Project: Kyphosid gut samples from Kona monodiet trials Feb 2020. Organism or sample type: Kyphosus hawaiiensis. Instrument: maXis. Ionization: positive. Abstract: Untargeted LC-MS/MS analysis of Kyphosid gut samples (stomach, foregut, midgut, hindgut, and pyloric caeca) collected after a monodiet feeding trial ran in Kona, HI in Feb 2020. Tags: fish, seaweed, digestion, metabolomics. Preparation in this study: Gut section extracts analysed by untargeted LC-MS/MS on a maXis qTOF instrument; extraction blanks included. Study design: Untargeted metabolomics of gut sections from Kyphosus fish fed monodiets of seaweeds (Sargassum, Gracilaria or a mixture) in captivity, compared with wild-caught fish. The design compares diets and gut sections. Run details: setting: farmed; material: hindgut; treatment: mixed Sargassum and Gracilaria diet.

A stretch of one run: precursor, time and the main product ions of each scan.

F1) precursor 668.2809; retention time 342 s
98.9825/28
155.0113/28
211.2078/20
225.0159/29
229.2167/24
247.2238/25
261.0371/25
283.2280/1000
284.2311/170
285.2435/698
286.2462/107
322.9941/191
323.9966/21
366.0363/91
379.0217/107
397.0306/85
433.1987/52
587.2043/84

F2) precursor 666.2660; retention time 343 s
225.0157/35
283.2280/1000
284.2306/156
285.2423/167
286.2456/31
322.9950/132
366.0358/31
379.0199/93
397.0309/85
433.2021/65
587.2025/63

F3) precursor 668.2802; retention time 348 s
142.9374/37
283.2243/73
285.2437/1000
286.2469/241
287.2504/31
322.9944/164
366.0378/50
379.0181/73
397.0285/48
435.2155/41
589.2159/34
668.2759/51

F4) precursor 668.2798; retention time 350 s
142.9382/39
155.0119/23
211.2061/23
225.0140/25
261.0422/33
283.2290/30
285.2433/1000
286.2459/137
287.2528/23
322.9951/154
366.0341/39
379.0192/92
397.0310/76
435.2162/39
589.2205/47
607.2304/21
668.2824/24

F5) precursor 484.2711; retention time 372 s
88.0373/88
98.9863/55
135.1165/54
151.1506/77
155.0113/136
173.0231/97
197.1310/57
243.2305/55
299.2594/1000
300.2606/197
301.2637/57
312.2505/91
423.1932/108

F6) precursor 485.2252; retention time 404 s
86.0961/23
104.1071/229
105.1101/33
124.9365/45
125.0013/55
155.0103/24
184.0744/143
198.9745/1000
199.9797/43
216.9852/54
257.0208/25
311.2607/78
312.2635/24
393.1781/937
394.1828/234
411.1887/31
482.3618/41
483.3637/27
485.2255/273

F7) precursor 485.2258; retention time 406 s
98.9854/28
104.1073/130
124.9389/41
124.9995/46
184.0728/92
198.9744/984
199.9778/51
200.9806/28
216.9852/52
311.2583/132
312.2635/38
393.1786/1000
394.1834/223
395.1880/33
411.1952/24
482.3615/28
485.2244/317

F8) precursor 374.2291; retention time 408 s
118.0254/67
120.0029/878
162.0139/116
356.2182/66
374.2288/1000

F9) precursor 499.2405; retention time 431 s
158.9636/56
198.9752/1000
199.9790/62
216.9861/72
407.1954/944
408.1953/221
409.2065/60
499.2399/454

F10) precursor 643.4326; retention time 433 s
563.3143/43
585.3815/16
625.4180/63
626.4280/37
640.4016/39
641.2717/17
641.4241/88
643.4327/1000

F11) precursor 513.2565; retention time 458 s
124.9356/29
198.9747/1000
199.9773/30
216.9847/27
421.2085/816
422.2127/186
423.2233/62
513.2550/306

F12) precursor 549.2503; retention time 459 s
347.1929/74
432.2354/16
461.2288/25
474.2341/17
476.2568/48
503.2085/16
505.2265/94
506.2262/41
521.2581/17
529.2356/15
531.2383/27
547.2347/222
549.2509/1000

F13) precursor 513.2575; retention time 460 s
124.9380/29
198.9748/1000
199.9782/34
216.9858/68
257.0169/31
421.2090/933
422.2146/224
423.2180/44
513.2574/294

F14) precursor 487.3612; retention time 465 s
164.9219/52
176.9927/175
195.0025/79
251.0304/276
348.2014/38
399.2280/71
417.2370/33
487.3621/1000

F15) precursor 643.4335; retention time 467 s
171.1211/16
198.9780/16
323.1945/40
347.1969/103
348.1965/21
625.4156/20
640.4022/46
641.4168/206
643.4327/1000

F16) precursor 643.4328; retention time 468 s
251.0308/20
323.1960/23
347.2007/36
513.2579/31
584.3719/24
623.4001/25
625.4175/20
640.4113/27
641.4187/842
643.4323/1000

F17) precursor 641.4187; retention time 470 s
313.2776/11
513.2597/12
623.4111/12
624.4063/16
625.4167/16
638.3994/12
639.3989/22
641.4171/1000

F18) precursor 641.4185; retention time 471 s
623.3971/15
639.4006/33
641.4167/1000

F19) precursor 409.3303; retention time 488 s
184.0745/53
349.2127/175
350.2145/67
409.3303/1000

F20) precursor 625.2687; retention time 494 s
331.9560/23
393.9715/39
413.9781/28
415.9710/21
455.9892/38
475.9966/40
477.9923/61
538.2603/21
540.0068/144
541.0120/23
558.0175/42
622.0292/1000
623.0322/263
625.2643/27

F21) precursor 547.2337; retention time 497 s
95.0864/18
123.1164/16
137.1338/27
205.1993/18
345.2451/17
431.2248/23
432.2388/28
459.2349/20
460.2208/37
474.2431/56
475.2513/25
476.2568/17
505.2238/116
506.2224/31
519.2446/20
528.4778/86
529.4822/61
545.2159/79
545.4048/38
545.5038/42
547.2346/1000

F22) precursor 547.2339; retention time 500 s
123.1163/103
345.2397/32
472.2281/29
474.2378/91
475.2468/44
476.2533/36
505.2247/129
506.2230/63
510.4681/31
528.4797/105
529.4818/48
545.2215/158
545.4096/33
545.4980/82
547.2332/1000

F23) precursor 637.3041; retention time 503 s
147.1169/52
189.1689/31
226.8827/41
227.0518/26
239.0464/66
337.0253/260
338.0349/28
393.0868/303
394.0869/62
469.1209/94
525.1831/345
526.1816/115
527.2015/35
579.2230/27
581.2458/1000
581.3627/89
582.2465/252
582.3615/34
583.2484/53
591.1899/31
634.4711/25
637.3011/297

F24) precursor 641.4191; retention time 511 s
109.1014/66
293.1491/59
301.2143/61
475.2784/73
562.2281/68
581.3597/309
582.3658/234
583.3804/287
584.3792/174
639.4031/1000
641.4158/863

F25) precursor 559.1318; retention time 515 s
123.1166/24
184.8899/38
223.0647/29
357.0650/35
486.4364/51
491.2468/28
519.2383/25
533.2155/23
559.1317/1000

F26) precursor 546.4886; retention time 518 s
123.1164/115
184.8893/102
251.0313/66
294.8687/73
417.2340/129
472.4183/159
473.4147/62
528.4735/105
529.4860/76
546.4899/1000

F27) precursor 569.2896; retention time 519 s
93.0692/42
95.0861/48
142.9385/1000
144.9325/38
145.1010/45
159.1175/51
173.1333/50
184.8894/114
226.9508/73
255.0030/117
383.3508/46
421.2046/65
566.2938/42

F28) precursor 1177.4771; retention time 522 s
587.2295/605
588.2327/316
589.2444/1000
590.2490/365
591.2540/135
592.2613/31

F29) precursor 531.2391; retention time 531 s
90.9777/52
184.8891/50
283.2642/56
433.2024/65
435.2612/203
447.2142/161
458.4004/88
460.2514/68
463.2826/79
472.2243/57
476.2568/66
503.2360/66
506.2281/156
507.2755/447
531.2398/1000

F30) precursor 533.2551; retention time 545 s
184.8904/14
223.0896/5
399.2845/5
432.2326/7
444.2331/7
445.2374/15
446.2383/9
447.2468/5
458.2510/14
459.2187/9
459.2483/11
460.2603/47
461.2685/26
462.2801/14
487.2510/12
504.2177/13
505.2621/12
506.2615/9
507.2780/9
516.2486/6
518.2316/11
519.2378/7
531.2405/180
531.3955/6
531.4916/5
533.2552/1000

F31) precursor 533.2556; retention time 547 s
431.2275/12
432.2299/7
443.2242/7
444.2321/9
445.2438/15
446.2450/17
458.2446/31
459.2542/20
460.2624/72
461.2660/41
462.2710/10
487.2539/9
503.2450/7
505.2619/17
506.2628/7
518.2310/12
519.2350/9
531.2399/302
533.2549/1000

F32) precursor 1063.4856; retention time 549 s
529.2244/52
530.2280/29
531.2401/1000
532.2432/394
533.2546/468
534.2590/150
535.2619/30

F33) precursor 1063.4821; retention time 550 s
529.2238/146
530.2281/70
531.2397/1000
532.2427/404
533.2538/438
534.2571/147
535.2618/31

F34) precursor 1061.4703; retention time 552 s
529.2244/945
530.2276/444
531.2385/1000
532.2430/327
533.2550/472
534.2592/157
535.2612/28

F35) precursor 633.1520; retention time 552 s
142.9438/18
145.0490/34
184.8899/26
284.8148/21
312.2535/27
494.4896/35
631.4704/21
633.1498/1000

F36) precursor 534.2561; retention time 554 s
429.2086/23
443.2251/33
444.2302/37
445.2369/30
457.2376/23
458.2466/136
459.2512/94
460.2625/142
461.2643/43
503.2478/22
505.2560/26
517.2216/21
518.2312/47
531.2390/1000
532.2424/689
534.2578/213

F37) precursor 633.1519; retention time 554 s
312.2503/39
494.4966/87
633.1507/1000

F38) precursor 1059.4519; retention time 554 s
529.2237/1000
530.2270/377
531.2391/780
532.2421/297
533.2542/306
534.2596/82
535.2589/21

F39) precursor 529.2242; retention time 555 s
184.8904/6
300.2877/8
429.2097/14
441.2085/31
442.2151/46
443.2214/32
444.2311/20
445.2364/16
455.2217/13
456.2319/154
457.2385/84
458.2455/93
459.2511/43
460.2599/32
461.2686/8
483.2211/17
484.2247/9
485.2317/14
501.2296/22
502.2096/8
502.2385/15
503.2468/21
511.2122/13
513.2332/7
516.2153/13
517.2180/8
518.2333/19
529.2233/1000

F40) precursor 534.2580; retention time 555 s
443.2236/40
444.2299/42
445.2382/38
446.2386/22
458.2481/129
459.2519/83
460.2612/176
461.2680/56
462.2717/21
487.2469/23
503.2415/22
505.2567/28
517.2255/25
518.2330/69
531.2383/1000
532.2421/566
534.2578/206

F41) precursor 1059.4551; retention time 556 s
529.2240/1000
530.2268/388
531.2385/575
532.2435/178
533.2546/246
534.2599/64

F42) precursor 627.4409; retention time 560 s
115.0859/230
184.8886/78
190.9067/47
259.1709/53
284.8130/32
352.8055/36
355.0738/30
365.3123/46
379.3249/39
380.3197/36
383.3289/53
397.3446/60
398.3489/32
542.0158/27
608.6724/32
624.0331/291
624.5953/30
625.0316/67
625.3009/42
625.3779/28
625.4219/106
625.5534/98
627.4386/1000

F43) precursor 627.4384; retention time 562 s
84.0795/39
115.0858/316
184.8882/98
284.8158/47
361.3250/47
365.3191/42
379.3286/54
380.3197/45
383.3277/78
397.3403/47
401.3348/54
624.0298/256
625.0259/39
625.2957/50
625.4073/55
625.5527/163
627.4384/1000

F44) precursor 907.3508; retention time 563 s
305.9813/6
515.1912/14
907.3503/1000

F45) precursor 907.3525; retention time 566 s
284.8174/64
907.3546/1000

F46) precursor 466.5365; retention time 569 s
184.8880/129
466.5342/1000

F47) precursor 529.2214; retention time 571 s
184.8901/151
190.9010/59
191.8983/26
226.9612/33
282.2839/59
300.2866/38
441.2064/25
442.2140/25
443.2211/29
456.2328/123
457.2330/100
458.2457/54
459.2474/43
501.2308/32
516.2264/24
529.2244/1000

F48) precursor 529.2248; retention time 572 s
80.9476/27
142.9379/39
158.9615/34
182.8933/29
184.8887/114
185.8914/34
190.9013/83
282.2794/34
300.2896/56
456.2344/115
457.2357/56
458.2385/48
459.2519/55
501.2279/44
516.2108/35
529.2235/1000

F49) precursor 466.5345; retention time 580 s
142.9377/111
184.8877/109
466.5359/1000

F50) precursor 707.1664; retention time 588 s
284.8151/22
299.0650/14
301.0594/12
347.0953/12
356.0697/12
356.2172/13
357.0765/13
707.1693/1000

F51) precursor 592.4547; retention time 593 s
184.8880/59
284.8149/57
334.2352/164
335.2376/36
589.2389/54
589.3853/24
589.4321/27
590.2454/37
592.4543/1000
